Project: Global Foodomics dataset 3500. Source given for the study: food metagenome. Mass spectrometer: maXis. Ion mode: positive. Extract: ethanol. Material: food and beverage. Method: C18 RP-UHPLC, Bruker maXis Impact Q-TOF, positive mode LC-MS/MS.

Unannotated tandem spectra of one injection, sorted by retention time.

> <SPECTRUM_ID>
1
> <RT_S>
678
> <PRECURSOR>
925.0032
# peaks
{307.2631, 100%}|{263.2365, 23%}|{308.2661, 14%}|
{133.0866, 13%}|{794.9807, 12%}|{245.2275, 11%}|
{794.4858, 11%}|{309.2776, 7%}|{816.9922, 7%}|
{922.3067, 7%}|{921.9684, 6%}|{177.1130, 5%}|
{123.1147, 5%}|{923.0017, 5%}|{816.5013, 5%}|
{922.6465, 5%}|{921.6295, 5%}|{264.2433, 4%}|
{663.8745, 4%}|{161.1318, 4%}

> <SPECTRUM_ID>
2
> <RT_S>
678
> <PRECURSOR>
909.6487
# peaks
{307.2637, 100%}|{308.2676, 22%}|{263.2349, 18%}|
{245.2267, 13%}|{907.6380, 11%}|{772.4695, 7%}|
{133.0862, 7%}|{239.1482, 6%}|{309.2752, 6%}|
{907.3003, 6%}|{907.9732, 6%}|{177.1124, 6%}|
{906.9554, 5%}|{264.2378, 5%}|{641.3536, 5%}|
{195.1242, 5%}

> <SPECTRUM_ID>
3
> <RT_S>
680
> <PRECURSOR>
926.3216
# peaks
{307.2634, 100%}|{926.3151, 42%}|{308.2651, 28%}|
{263.2370, 26%}|{794.4801, 17%}|{245.2252, 15%}|
{133.0865, 14%}|{264.2383, 9%}|{309.2759, 9%}|
{795.4852, 8%}|{89.0610, 6%}|{195.1248, 6%}|
{177.1134, 6%}|{161.1340, 6%}|{663.3655, 5%}|
{95.0844, 5%}|{310.2778, 5%}|{794.9748, 5%}|
{816.9947, 4%}

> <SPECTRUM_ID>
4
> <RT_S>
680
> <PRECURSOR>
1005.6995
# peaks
{307.2631, 100%}|{1005.6946, 35%}|{308.2667, 30%}|
{263.2379, 28%}|{245.2257, 15%}|{133.0852, 14%}|
{1003.7234, 11%}|{309.2749, 9%}|{751.4199, 8%}|
{905.0398, 7%}|{751.9304, 6%}|{283.2601, 6%}|
{89.0586, 5%}|{264.2387, 4%}|{246.2304, 4%}|
{904.5585, 4%}|{163.1513, 4%}|{177.1096, 4%}

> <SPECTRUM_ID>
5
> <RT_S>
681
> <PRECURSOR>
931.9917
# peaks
{307.2626, 100%}|{931.9796, 41%}|{133.0857, 17%}|
{263.2363, 16%}|{308.2676, 14%}|{309.2770, 10%}|
{245.2270, 8%}|{929.1960, 6%}|{264.2400, 6%}|
{816.4943, 6%}|{663.8693, 5%}|{89.0619, 5%}|
{663.3667, 5%}|{816.9955, 5%}|{95.0853, 4%}|
{221.1392, 4%}|{929.1383, 4%}|{175.1489, 4%}|
{246.2274, 4%}|{838.4982, 4%}

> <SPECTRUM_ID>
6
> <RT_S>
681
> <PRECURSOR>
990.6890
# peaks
{307.2632, 100%}|{990.6829, 33%}|{308.2667, 22%}|
{263.2377, 20%}|{245.2263, 15%}|{133.0870, 13%}|
{309.2780, 9%}|{311.2862, 6%}|{195.1224, 6%}|
{283.2590, 5%}|{729.9142, 5%}|{89.0606, 5%}|
{883.0300, 5%}|{264.2444, 4%}

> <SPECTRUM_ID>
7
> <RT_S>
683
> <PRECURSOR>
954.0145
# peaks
{307.2628, 100%}|{308.2653, 22%}|{263.2369, 20%}|
{133.0871, 13%}|{245.2255, 11%}|{838.5085, 8%}|
{951.3361, 7%}|{195.1239, 7%}|{685.3798, 6%}|
{839.0020, 6%}|{951.6509, 5%}|{950.6543, 5%}|
{309.2762, 5%}|{950.9929, 4%}

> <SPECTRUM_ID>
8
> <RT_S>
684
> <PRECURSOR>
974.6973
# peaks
{307.2625, 100%}|{263.2382, 29%}|{308.2665, 19%}|
{133.0864, 19%}|{971.0071, 17%}|{970.6693, 17%}|
{245.2256, 15%}|{971.3440, 14%}|{971.6839, 10%}|
{861.0165, 9%}|{860.5190, 8%}|{972.0150, 7%}|
{309.2758, 6%}|{281.2507, 6%}|{177.1108, 6%}|
{525.2891, 5%}|{972.7018, 5%}|{81.0714, 4%}|
{264.2431, 4%}|{161.1327, 4%}

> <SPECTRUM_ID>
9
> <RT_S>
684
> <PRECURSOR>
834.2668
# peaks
{307.2629, 100%}|{834.2625, 39%}|{308.2690, 21%}|
{245.2252, 20%}|{263.2326, 19%}|{625.3889, 13%}|
{494.7697, 9%}|{309.2773, 9%}|{766.5008, 8%}|
{766.0049, 8%}|{765.5056, 7%}|{177.1141, 7%}|
{494.2696, 7%}|{163.1502, 7%}|{745.4184, 7%}|
{264.2417, 6%}|{95.0866, 6%}|{109.0998, 6%}|
{133.1041, 6%}|{133.0850, 6%}|{734.5068, 5%}|
{137.1347, 5%}|{701.3920, 5%}|{189.1642, 5%}|
{246.2326, 5%}|{151.1083, 5%}|{119.0867, 5%}|
{144.0753, 5%}

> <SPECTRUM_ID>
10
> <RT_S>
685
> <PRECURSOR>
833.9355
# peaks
{307.2622, 100%}|{833.9270, 59%}|{308.2669, 32%}|
{263.2356, 17%}|{245.2243, 12%}|{494.2710, 11%}|
{309.2753, 8%}|{765.5007, 8%}|{133.0835, 8%}|
{625.3740, 7%}|{765.9975, 7%}|{494.7699, 6%}|
{89.0606, 6%}|{626.3871, 6%}|{177.1122, 6%}|
{559.3395, 5%}|{745.4189, 5%}|{151.1442, 5%}|
{109.1039, 5%}|{163.1467, 5%}|{95.0882, 5%}|
{789.4352, 5%}|{195.1221, 5%}|{531.7953, 4%}|
{135.1189, 4%}|{147.1166, 4%}|{189.1617, 4%}

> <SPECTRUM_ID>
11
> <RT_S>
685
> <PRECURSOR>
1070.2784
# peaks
{307.2639, 100%}|{1070.2743, 77%}|{308.2665, 30%}|
{263.2372, 22%}|{965.5522, 16%}|{245.2247, 12%}|
{133.0833, 11%}|{166.0904, 11%}|{1068.3867, 10%}|
{636.4098, 10%}|{966.5480, 9%}|{309.2773, 8%}|
{264.2386, 7%}|{239.1505, 6%}|{1067.3972, 6%}|
{1067.7545, 5%}|{188.1005, 5%}|{1068.7386, 5%}|
{311.2909, 5%}|{789.4440, 5%}|{1068.0455, 5%}|
{189.1674, 4%}|{341.2455, 4%}|{647.9040, 4%}

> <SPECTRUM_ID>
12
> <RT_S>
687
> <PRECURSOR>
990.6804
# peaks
{307.2648, 100%}|{990.6862, 38%}|{308.2666, 31%}|
{263.2345, 18%}|{245.2242, 13%}|{309.2772, 10%}|
{986.6832, 8%}|{729.4056, 8%}|{133.0881, 7%}|
{89.0582, 7%}|{264.2384, 7%}|{311.2943, 6%}|
{177.1137, 6%}|{195.1237, 6%}|{193.1595, 6%}|
{335.2915, 5%}|{883.5367, 5%}|{729.9045, 5%}|
{179.1414, 4%}|{161.1312, 4%}|{283.2589, 4%}|
{525.2776, 4%}

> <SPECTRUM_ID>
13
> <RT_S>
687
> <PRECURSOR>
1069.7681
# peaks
{307.2633, 100%}|{1069.7708, 64%}|{308.2644, 29%}|
{263.2360, 22%}|{965.5505, 14%}|{133.0849, 11%}|
{245.2257, 9%}|{309.2719, 9%}|{1068.0609, 7%}|
{636.4056, 7%}|{1067.7307, 7%}|{177.1101, 7%}|
{221.1387, 6%}|{636.9022, 5%}|{966.5385, 5%}|
{254.1475, 5%}|{165.1646, 5%}|{83.0864, 4%}|
{341.2254, 4%}|{161.1357, 4%}

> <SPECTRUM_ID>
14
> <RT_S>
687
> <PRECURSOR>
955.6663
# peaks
{307.2639, 100%}|{953.2267, 46%}|{952.7271, 37%}|
{953.7265, 34%}|{955.6684, 30%}|{308.2683, 25%}|
{263.2364, 19%}|{245.2257, 18%}|{133.0853, 12%}|
{309.2784, 6%}|{951.6640, 6%}|{177.1108, 6%}|
{839.0030, 5%}|{264.2411, 5%}|{838.5152, 5%}|
{860.5236, 5%}|{685.3855, 5%}|{952.0071, 4%}

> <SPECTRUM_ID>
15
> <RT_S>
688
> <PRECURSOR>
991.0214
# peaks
{307.2629, 100%}|{991.0235, 35%}|{263.2382, 25%}|
{245.2294, 15%}|{308.2657, 14%}|{133.0867, 12%}|
{729.4059, 11%}|{882.5336, 9%}|{309.2767, 9%}|
{177.1139, 8%}|{311.2905, 8%}|{97.1025, 6%}|
{89.0611, 5%}|{751.4188, 5%}|{175.1478, 5%}|
{729.8975, 4%}|{589.0280, 4%}|{307.2025, 4%}

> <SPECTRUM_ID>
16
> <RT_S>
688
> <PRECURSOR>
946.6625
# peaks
{307.2633, 100%}|{946.6624, 48%}|{308.2670, 23%}|
{263.2377, 18%}|{133.0853, 10%}|{245.2260, 8%}|
{177.1135, 8%}|{309.2708, 7%}|{121.1003, 6%}|
{503.8653, 6%}|{816.4983, 6%}|{161.1321, 6%}|
{838.5193, 6%}|{195.1226, 5%}|{109.0997, 5%}|
{264.2401, 4%}

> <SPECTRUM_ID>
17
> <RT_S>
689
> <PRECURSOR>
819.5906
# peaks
{307.2631, 100%}|{819.5873, 40%}|{308.2665, 25%}|
{263.2369, 23%}|{787.5076, 11%}|{133.0842, 10%}|
{581.3650, 10%}|{245.2269, 9%}|{177.1136, 8%}|
{743.4902, 7%}|{472.2573, 7%}|{246.2304, 7%}|
{699.4440, 6%}|{537.3207, 6%}|{701.3830, 6%}|
{264.2415, 5%}|{151.1442, 5%}|{309.2781, 5%}|
{719.8447, 5%}|{581.8592, 5%}|{283.2606, 5%}|
{515.8245, 5%}|{743.9948, 5%}|{745.4092, 4%}|
{603.8773, 4%}|{657.3582, 4%}|{818.0754, 4%}|
{603.3569, 4%}

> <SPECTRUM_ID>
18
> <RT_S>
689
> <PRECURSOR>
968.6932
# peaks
{307.2635, 100%}|{308.2673, 26%}|{263.2352, 22%}|
{133.0869, 18%}|{245.2297, 11%}|{309.2750, 8%}|
{816.4957, 7%}|{175.1482, 6%}|{861.0231, 6%}|
{839.5206, 6%}|{965.6730, 5%}|{195.1214, 5%}|
{707.8994, 5%}|{135.1170, 5%}|{307.2169, 5%}|
{707.3936, 5%}|{149.1295, 4%}|{264.2367, 4%}|
{289.2500, 4%}

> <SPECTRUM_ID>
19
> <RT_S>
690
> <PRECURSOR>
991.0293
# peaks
{307.2631, 100%}|{991.0234, 32%}|{263.2379, 25%}|
{308.2703, 17%}|{133.0870, 16%}|{245.2262, 13%}|
{195.1223, 9%}|{239.1527, 7%}|{882.5369, 7%}|
{89.0586, 7%}|{264.2426, 6%}|{309.2741, 5%}|
{95.0872, 5%}|{149.1305, 5%}|{135.1185, 5%}|
{311.2974, 5%}|{988.6979, 5%}|{883.0302, 4%}

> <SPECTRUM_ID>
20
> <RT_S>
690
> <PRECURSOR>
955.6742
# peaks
{307.2636, 100%}|{953.2272, 56%}|{955.6700, 40%}|
{952.7292, 36%}|{953.7302, 29%}|{308.2651, 23%}|
{263.2354, 20%}|{245.2274, 9%}|{133.0847, 8%}|
{309.2789, 8%}|{89.0592, 8%}|{177.1095, 7%}|
{750.4601, 7%}|{195.1250, 7%}|{239.1497, 7%}|
{951.6777, 6%}|{839.0114, 6%}|{685.3813, 5%}|
{838.4976, 5%}|{264.2391, 4%}|{351.2914, 4%}|
{163.1487, 4%}|{151.1448, 4%}

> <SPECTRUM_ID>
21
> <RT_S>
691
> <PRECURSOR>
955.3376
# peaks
{307.2624, 100%}|{953.2287, 49%}|{952.7236, 34%}|
{953.7341, 33%}|{955.3350, 32%}|{263.2383, 25%}|
{308.2647, 22%}|{245.2253, 17%}|{133.0853, 16%}|
{309.2772, 9%}|{839.0080, 9%}|{89.0614, 8%}|
{239.1515, 8%}|{838.5048, 8%}|{177.1101, 8%}|
{839.5125, 6%}|{951.6626, 6%}|{685.3831, 5%}|
{707.3926, 5%}|{952.0012, 5%}|{147.1169, 5%}|
{95.0860, 5%}|{951.2075, 4%}|{195.1207, 4%}|
{151.1070, 4%}|{613.3403, 4%}|{161.1347, 4%}|
{123.1173, 4%}

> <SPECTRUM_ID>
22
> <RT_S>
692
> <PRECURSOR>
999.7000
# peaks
{307.2623, 100%}|{997.2547, 52%}|{996.7516, 49%}|
{997.7526, 39%}|{263.2366, 29%}|{308.2663, 25%}|
{999.6937, 19%}|{133.0874, 13%}|{245.2262, 13%}|
{264.2429, 8%}|{904.5531, 8%}|{195.1198, 7%}|
{239.1469, 7%}|{883.0351, 6%}|{309.2746, 6%}|
{751.4196, 6%}|{311.2922, 6%}|{751.9175, 5%}|
{905.5446, 5%}|{109.1035, 5%}|{995.7262, 5%}|
{976.0044, 5%}|{996.2386, 5%}|{996.1822, 4%}

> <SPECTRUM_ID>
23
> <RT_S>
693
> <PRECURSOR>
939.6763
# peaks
{307.2624, 100%}|{263.2360, 29%}|{308.2681, 26%}|
{133.0853, 14%}|{816.4974, 12%}|{245.2241, 11%}|
{503.3663, 10%}|{937.6742, 9%}|{839.0105, 9%}|
{838.5135, 8%}|{195.1254, 8%}|{309.2765, 7%}|
{936.6511, 7%}|{817.0000, 6%}|{936.9936, 6%}|
{163.1471, 5%}|{936.3110, 5%}|{165.1276, 5%}|
{937.3126, 5%}|{264.2399, 4%}|{123.1131, 4%}|
{161.1318, 4%}|{95.0866, 4%}

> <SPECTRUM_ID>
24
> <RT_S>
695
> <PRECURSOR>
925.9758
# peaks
{307.2628, 100%}|{925.9834, 50%}|{308.2661, 26%}|
{263.2369, 22%}|{794.4799, 13%}|{245.2251, 11%}|
{794.9861, 10%}|{816.4972, 9%}|{133.0869, 8%}|
{816.9998, 8%}|{922.6345, 7%}|{309.2782, 7%}|
{89.0609, 6%}|{264.2422, 5%}|{239.1492, 5%}|
{795.4896, 5%}|{663.3641, 5%}|{663.8705, 4%}|
{641.3538, 4%}|{541.3695, 4%}|{81.0686, 4%}|
{641.8510, 4%}|{922.9896, 4%}|{195.1200, 4%}

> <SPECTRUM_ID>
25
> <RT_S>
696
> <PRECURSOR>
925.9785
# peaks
{307.2623, 100%}|{925.9794, 53%}|{263.2363, 22%}|
{308.2657, 20%}|{794.4794, 16%}|{816.9968, 13%}|
{816.4942, 12%}|{794.9828, 12%}|{245.2274, 12%}|
{133.0860, 10%}|{922.3192, 9%}|{309.2800, 8%}|
{641.3544, 6%}|{921.9993, 6%}|{177.1132, 5%}|
{795.4889, 5%}|{923.3128, 5%}|{817.5125, 4%}|
{922.6519, 4%}|{89.0603, 4%}|{135.1208, 4%}|
{166.0915, 4%}

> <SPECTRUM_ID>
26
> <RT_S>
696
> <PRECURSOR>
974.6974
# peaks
{307.2627, 100%}|{263.2360, 24%}|{308.2654, 21%}|
{970.6738, 20%}|{971.0129, 18%}|{971.3591, 15%}|
{971.6888, 13%}|{245.2287, 13%}|{133.0880, 13%}|
{972.0046, 9%}|{707.9029, 8%}|{264.2388, 6%}|
{309.2792, 6%}|{861.0239, 5%}|{163.1512, 5%}|
{860.5083, 5%}|{708.3977, 5%}|{707.3975, 4%}

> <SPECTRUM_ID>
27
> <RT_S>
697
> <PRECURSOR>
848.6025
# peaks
{307.2629, 100%}|{848.6033, 59%}|{308.2641, 30%}|
{263.2375, 25%}|{133.0870, 20%}|{516.2849, 16%}|
{245.2254, 16%}|{647.3963, 11%}|{264.2372, 10%}|
{743.4891, 10%}|{516.7910, 10%}|{307.2166, 9%}|
{787.5183, 9%}|{123.1186, 9%}|{309.2804, 7%}|
{745.4191, 7%}|{175.1534, 6%}|{648.4028, 6%}|
{657.3590, 6%}|{177.1074, 6%}|{788.0179, 6%}|
{833.4655, 5%}|{553.8063, 5%}|{195.1238, 5%}|
{165.1293, 5%}|{647.8992, 5%}|{151.1113, 5%}|
{89.0609, 5%}

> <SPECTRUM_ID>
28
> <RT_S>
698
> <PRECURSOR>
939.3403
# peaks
{307.2635, 100%}|{308.2679, 20%}|{263.2353, 17%}|
{245.2261, 15%}|{937.6985, 10%}|{936.9956, 9%}|
{816.4948, 8%}|{936.6566, 8%}|{133.0883, 7%}|
{816.9984, 7%}|{839.0054, 6%}|{838.5101, 6%}|
{309.2728, 5%}|{817.4935, 5%}|{937.3104, 5%}|
{310.2763, 4%}|{109.1029, 4%}|{151.1474, 4%}|
{177.1120, 4%}

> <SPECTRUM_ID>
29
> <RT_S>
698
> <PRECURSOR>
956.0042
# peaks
{307.2649, 100%}|{953.2289, 41%}|{952.7203, 31%}|
{956.0032, 29%}|{953.7322, 29%}|{308.2664, 23%}|
{263.2371, 19%}|{954.2276, 14%}|{245.2268, 12%}|
{133.0865, 11%}|{838.5038, 8%}|{309.2723, 8%}|
{177.1116, 5%}|{195.1256, 4%}|{161.1319, 4%}|
{264.2372, 4%}|{707.3906, 4%}

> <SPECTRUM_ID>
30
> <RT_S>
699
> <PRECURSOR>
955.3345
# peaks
{307.2634, 100%}|{952.7249, 49%}|{953.2258, 44%}|
{953.7334, 42%}|{955.3295, 27%}|{263.2375, 20%}|
{308.2657, 18%}|{133.0870, 15%}|{245.2268, 13%}|
{838.5109, 9%}|{177.1107, 8%}|{951.6659, 8%}|
{309.2770, 7%}|{839.5074, 7%}|{195.1216, 6%}|
{685.3802, 6%}|{839.0119, 5%}|{95.0862, 5%}|
{861.0240, 5%}|{952.2272, 5%}|{860.5168, 4%}|
{264.2379, 4%}|{246.2294, 4%}|{685.8777, 4%}|
{772.4695, 4%}|{175.1479, 4%}|{289.2539, 4%}

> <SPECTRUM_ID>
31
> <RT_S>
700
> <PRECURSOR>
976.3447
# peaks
{307.2638, 100%}|{976.3425, 45%}|{974.7369, 25%}|
{308.2676, 24%}|{263.2367, 19%}|{245.2278, 12%}|
{133.0859, 11%}|{309.2758, 10%}|{860.5188, 10%}|
{729.4083, 8%}|{264.2368, 7%}|{974.6814, 7%}|
{283.2596, 5%}|{569.3204, 5%}|{861.0266, 5%}|
{89.0612, 5%}|{95.0852, 4%}|{973.2157, 4%}|
{239.1498, 4%}

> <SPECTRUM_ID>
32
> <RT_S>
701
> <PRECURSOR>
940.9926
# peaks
{307.2632, 100%}|{940.9861, 38%}|{308.2666, 27%}|
{263.2362, 18%}|{133.0841, 14%}|{816.4973, 12%}|
{245.2255, 12%}|{817.0031, 11%}|{839.0103, 10%}|
{937.6876, 8%}|{309.2802, 8%}|{264.2393, 8%}|
{938.6979, 7%}|{936.9872, 7%}|{175.1497, 7%}|
{503.3588, 6%}|{147.1165, 6%}|{838.5093, 6%}|
{938.1962, 6%}|{743.4891, 5%}|{817.4937, 5%}|
{177.1102, 5%}|{149.1317, 5%}|{97.1011, 4%}|
{121.0995, 4%}|{325.2745, 4%}

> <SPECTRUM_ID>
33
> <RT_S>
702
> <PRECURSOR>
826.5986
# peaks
{307.2624, 100%}|{263.2370, 29%}|{494.2680, 14%}|
{766.5074, 11%}|{133.0874, 10%}|{765.5022, 10%}|
{625.3925, 10%}|{109.1011, 9%}|{308.2641, 9%}|
{765.9803, 7%}|{625.8811, 6%}|{245.2254, 6%}|
{123.1201, 5%}|{149.1290, 5%}|{657.3657, 5%}|
{794.4865, 5%}|{495.2802, 5%}|{193.1613, 5%}|
{151.1500, 5%}|{494.7748, 5%}|{745.4200, 5%}|
{95.0850, 5%}

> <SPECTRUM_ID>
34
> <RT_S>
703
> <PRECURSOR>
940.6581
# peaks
{307.2635, 100%}|{940.6558, 41%}|{263.2364, 21%}|
{308.2654, 18%}|{245.2277, 18%}|{133.0852, 10%}|
{816.4952, 10%}|{937.6782, 10%}|{264.2395, 8%}|
{938.6987, 8%}|{816.9971, 8%}|{503.3630, 7%}|
{309.2740, 7%}|{177.1151, 7%}|{838.5013, 7%}|
{839.0098, 7%}|{938.2015, 7%}|{817.4989, 6%}|
{937.3121, 6%}|{541.3723, 5%}|{123.1173, 4%}|
{161.1340, 4%}|{151.1484, 4%}|{97.1018, 4%}

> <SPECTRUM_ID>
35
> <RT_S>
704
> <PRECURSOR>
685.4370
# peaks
{685.4378, 100%}|{553.3396, 2%}

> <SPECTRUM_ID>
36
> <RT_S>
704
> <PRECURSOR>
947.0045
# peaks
{307.2636, 100%}|{946.9950, 47%}|{308.2683, 24%}|
{263.2363, 20%}|{133.0849, 9%}|{245.2242, 8%}|
{945.3190, 7%}|{195.1223, 7%}|{309.2768, 7%}|
{663.3636, 6%}|{503.3636, 6%}|{89.0606, 5%}|
{944.9918, 5%}|{175.1490, 5%}|{177.1162, 5%}|
{239.1477, 5%}|{283.1816, 5%}|{943.3485, 4%}

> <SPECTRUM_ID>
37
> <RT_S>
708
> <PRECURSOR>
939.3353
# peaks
{307.2637, 100%}|{308.2685, 25%}|{263.2366, 19%}|
{133.0858, 16%}|{936.6505, 15%}|{245.2265, 13%}|
{936.9887, 12%}|{816.4999, 12%}|{817.0007, 10%}|
{177.1141, 9%}|{309.2768, 9%}|{937.3283, 9%}|
{123.1185, 6%}|{838.5140, 6%}|{839.0148, 6%}|
{937.6990, 5%}|{525.2946, 5%}|{936.3194, 5%}|
{753.8334, 5%}|{307.2148, 5%}|{111.1172, 4%}

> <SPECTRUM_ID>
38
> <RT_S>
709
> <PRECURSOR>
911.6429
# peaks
{307.2641, 100%}|{911.6432, 37%}|{263.2387, 16%}|
{909.2005, 14%}|{308.2685, 14%}|{245.2290, 13%}|
{309.2789, 13%}|{133.0883, 11%}|{907.6377, 11%}|
{794.4830, 9%}|{908.7047, 9%}|{772.9728, 9%}|
{909.7082, 7%}|{794.9857, 7%}|{907.9681, 7%}|
{151.0959, 7%}|{89.0619, 7%}|{772.4725, 6%}|
{264.2415, 6%}|{795.4888, 6%}|{195.1223, 5%}|
{175.1482, 5%}|{193.1561, 5%}|{773.4634, 5%}|
{149.1324, 5%}|{177.1155, 5%}|{641.3504, 5%}|
{321.2378, 4%}

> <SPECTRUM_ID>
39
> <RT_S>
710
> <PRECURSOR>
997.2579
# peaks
{307.2625, 100%}|{997.2537, 67%}|{995.2252, 31%}|
{994.7291, 30%}|{995.7314, 28%}|{308.2686, 20%}|
{133.0863, 16%}|{309.2783, 15%}|{993.6887, 13%}|
{263.2363, 13%}|{994.3408, 9%}|{245.2259, 9%}|
{995.0208, 9%}|{177.1146, 7%}|{109.1003, 6%}|
{195.1222, 6%}|{994.0218, 6%}|{525.3666, 5%}|
{189.1647, 5%}|{883.0212, 5%}|{163.1483, 5%}|
{993.3679, 5%}|{239.1504, 5%}|{151.1462, 4%}|
{283.1720, 4%}|{311.2967, 4%}

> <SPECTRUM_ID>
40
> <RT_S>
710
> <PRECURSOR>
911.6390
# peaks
{307.2632, 100%}|{911.6454, 40%}|{308.2680, 23%}|
{909.1987, 19%}|{908.7004, 18%}|{263.2349, 18%}|
{245.2251, 12%}|{133.0849, 10%}|{772.4651, 9%}|
{177.1110, 8%}|{309.2711, 7%}|{772.9667, 7%}|
{97.1000, 7%}|{794.9893, 7%}|{195.1270, 7%}|
{794.4793, 7%}|{907.6390, 6%}|{907.9751, 6%}|
{161.1358, 5%}|{123.1174, 5%}|{908.3237, 5%}|
{909.7034, 5%}|{81.0706, 5%}|{283.2611, 4%}

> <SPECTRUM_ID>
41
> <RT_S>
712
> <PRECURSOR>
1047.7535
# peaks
{307.2641, 100%}|{1047.7617, 86%}|{1044.3811, 22%}|
{263.2375, 21%}|{1044.0582, 21%}|{1045.0610, 17%}|
{1044.7316, 16%}|{308.2667, 14%}|{245.2269, 11%}|
{133.0836, 10%}|{921.5208, 9%}|{1045.3904, 9%}|
{309.2748, 8%}|{89.0603, 7%}|{614.3885, 6%}|
{165.1658, 6%}|{107.0847, 6%}|{1043.7140, 6%}|
{264.2332, 6%}|{795.4458, 6%}|{906.1329, 5%}|
{701.4004, 5%}|{189.1636, 5%}|{1045.3345, 5%}|
{1045.7195, 5%}|{177.1147, 5%}|{657.3701, 5%}|
{922.5212, 5%}

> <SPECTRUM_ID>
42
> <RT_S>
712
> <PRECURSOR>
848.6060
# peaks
{307.2630, 100%}|{848.6036, 50%}|{263.2368, 35%}|
{308.2694, 20%}|{245.2259, 20%}|{516.2888, 12%}|
{133.0847, 12%}|{109.1027, 10%}|{647.3995, 10%}|
{147.1181, 9%}|{177.1072, 8%}|{745.4310, 7%}|
{309.2758, 7%}|{264.2454, 7%}|{788.0126, 6%}|
{283.2626, 6%}|{787.4965, 5%}

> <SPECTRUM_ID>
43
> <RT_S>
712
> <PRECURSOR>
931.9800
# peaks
{307.2628, 100%}|{931.9826, 45%}|{263.2377, 26%}|
{308.2686, 16%}|{245.2258, 11%}|{816.5016, 10%}|
{133.0870, 10%}|{309.2754, 8%}|{929.1307, 7%}|
{928.6717, 6%}|{351.2935, 6%}|{109.1031, 6%}|
{816.9934, 6%}|{928.8804, 6%}|{121.1064, 6%}|
{817.4938, 6%}|{89.0617, 6%}|{929.3926, 6%}|
{929.6854, 5%}|{794.9695, 5%}|{195.1222, 5%}|
{264.2413, 5%}|{246.2278, 5%}|{177.1106, 4%}|
{161.1307, 4%}

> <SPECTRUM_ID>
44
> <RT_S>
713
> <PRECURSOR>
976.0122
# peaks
{307.2624, 100%}|{976.0099, 53%}|{308.2671, 21%}|
{263.2377, 21%}|{245.2256, 14%}|{133.0882, 9%}|
{239.1471, 9%}|{860.5234, 8%}|{309.2791, 7%}|
{195.1229, 7%}|{973.2166, 7%}|{972.7156, 7%}|
{974.2229, 7%}|{972.0195, 7%}|{861.0173, 7%}|
{973.1636, 7%}|{973.7179, 6%}|{283.2630, 5%}|
{707.3920, 5%}|{973.4093, 5%}|{177.1129, 5%}|
{175.1500, 5%}|{860.4893, 5%}|{351.2895, 5%}|
{246.2302, 4%}|{97.1040, 4%}|{311.2863, 4%}|
{83.0861, 4%}

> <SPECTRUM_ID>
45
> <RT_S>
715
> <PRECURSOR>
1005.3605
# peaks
{307.2636, 100%}|{1005.3586, 53%}|{308.2689, 26%}|
{263.2382, 24%}|{133.0861, 17%}|{309.2732, 15%}|
{1003.7328, 13%}|{751.4116, 9%}|{239.1524, 9%}|
{905.0479, 9%}|{264.2386, 9%}|{882.5302, 9%}|
{137.1346, 7%}|{751.9174, 7%}|{177.1130, 6%}|
{245.2248, 6%}|{1001.3671, 6%}|{1002.9282, 6%}|
{1001.7172, 6%}|{165.0919, 6%}|{904.5490, 5%}

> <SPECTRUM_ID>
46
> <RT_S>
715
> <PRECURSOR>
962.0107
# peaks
{307.2639, 100%}|{962.0026, 32%}|{263.2391, 20%}|
{308.2658, 19%}|{309.2740, 10%}|{264.2390, 9%}|
{707.3936, 8%}|{133.0843, 8%}|{838.5099, 7%}|
{960.0005, 7%}|{195.1214, 6%}|{245.2235, 6%}|
{109.1008, 6%}|{685.8843, 5%}|{816.5011, 5%}|
{151.1106, 5%}|{95.0847, 5%}|{193.1608, 5%}|
{481.2661, 5%}|{958.6562, 5%}|{839.5161, 4%}|
{309.1901, 4%}|{613.3361, 4%}|{147.1191, 4%}|
{284.2123, 4%}|{959.6560, 4%}

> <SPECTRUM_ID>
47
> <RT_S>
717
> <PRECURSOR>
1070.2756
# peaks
{1070.2758, 100%}|{307.2643, 67%}|{263.2358, 14%}|
{965.5554, 13%}|{245.2260, 10%}|{308.2678, 9%}|
{1067.7240, 9%}|{1066.7335, 8%}|{133.0832, 7%}|
{309.2774, 7%}|{1067.7994, 6%}|{1068.7407, 6%}|
{966.5764, 5%}|{636.9081, 5%}|{311.2953, 5%}|
{636.4017, 4%}|{1068.0515, 4%}|{1067.2689, 4%}|
{144.0768, 4%}|{165.1590, 4%}|{1068.2911, 4%}

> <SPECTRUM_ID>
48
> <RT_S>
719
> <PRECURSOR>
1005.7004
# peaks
{307.2643, 100%}|{1005.6995, 39%}|{308.2661, 28%}|
{263.2352, 21%}|{309.2780, 16%}|{1003.7420, 16%}|
{133.0834, 15%}|{245.2260, 15%}|{264.2436, 11%}|
{177.1139, 8%}|{751.9306, 7%}|{239.1472, 7%}|
{904.5486, 6%}|{751.4277, 6%}|{1002.6747, 6%}|
{1002.9205, 6%}|{281.2526, 6%}|{89.0600, 6%}|
{1001.7029, 6%}|{1002.1677, 6%}|{195.1223, 6%}|
{207.1787, 5%}|{125.0967, 5%}|{613.3305, 5%}

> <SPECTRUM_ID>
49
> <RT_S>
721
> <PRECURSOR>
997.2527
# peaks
{307.2631, 100%}|{997.2570, 78%}|{995.2276, 33%}|
{308.2679, 32%}|{263.2378, 28%}|{994.7220, 27%}|
{309.2754, 22%}|{995.7216, 21%}|{133.0859, 20%}|
{245.2242, 16%}|{995.0340, 11%}|{995.3589, 9%}|
{264.2404, 7%}|{525.3864, 7%}|{177.1175, 7%}|
{994.3528, 7%}|{311.2901, 6%}|{151.0980, 6%}|
{994.0226, 6%}|{882.5349, 6%}|{165.1276, 6%}|
{883.0316, 5%}|{993.7004, 5%}|{541.3645, 5%}|
{89.0612, 5%}|{123.1156, 5%}|{109.1008, 5%}|
{149.1317, 5%}

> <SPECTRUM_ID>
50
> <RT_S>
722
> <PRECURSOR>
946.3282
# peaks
{307.2633, 100%}|{946.3295, 34%}|{308.2664, 21%}|
{263.2371, 16%}|{245.2281, 15%}|{133.0870, 13%}|
{309.2769, 10%}|{942.3318, 7%}|{264.2426, 6%}|
{137.1297, 6%}|{283.1725, 6%}|{503.3701, 5%}|
{663.3640, 5%}|{685.3870, 5%}|{838.5124, 5%}|
{95.0866, 5%}|{481.2662, 4%}|{541.3717, 4%}|
{619.3491, 4%}|{750.9583, 4%}|{193.1601, 4%}|
{195.1270, 4%}|{246.2245, 4%}

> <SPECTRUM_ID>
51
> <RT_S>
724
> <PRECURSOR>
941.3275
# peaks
{307.2635, 100%}|{941.3238, 28%}|{263.2367, 24%}|
{308.2669, 21%}|{245.2259, 14%}|{816.4996, 13%}|
{133.0866, 10%}|{817.0076, 8%}|{938.7036, 7%}|
{309.2766, 7%}|{179.1405, 6%}|{937.6838, 6%}|
{817.4900, 6%}|{839.0072, 6%}|{503.3651, 5%}|
{706.4302, 5%}|{629.4198, 5%}|{195.1209, 5%}|
{135.1176, 5%}|{685.3696, 5%}|{137.1332, 4%}|
{938.1974, 4%}|{481.3591, 4%}|{246.2273, 4%}
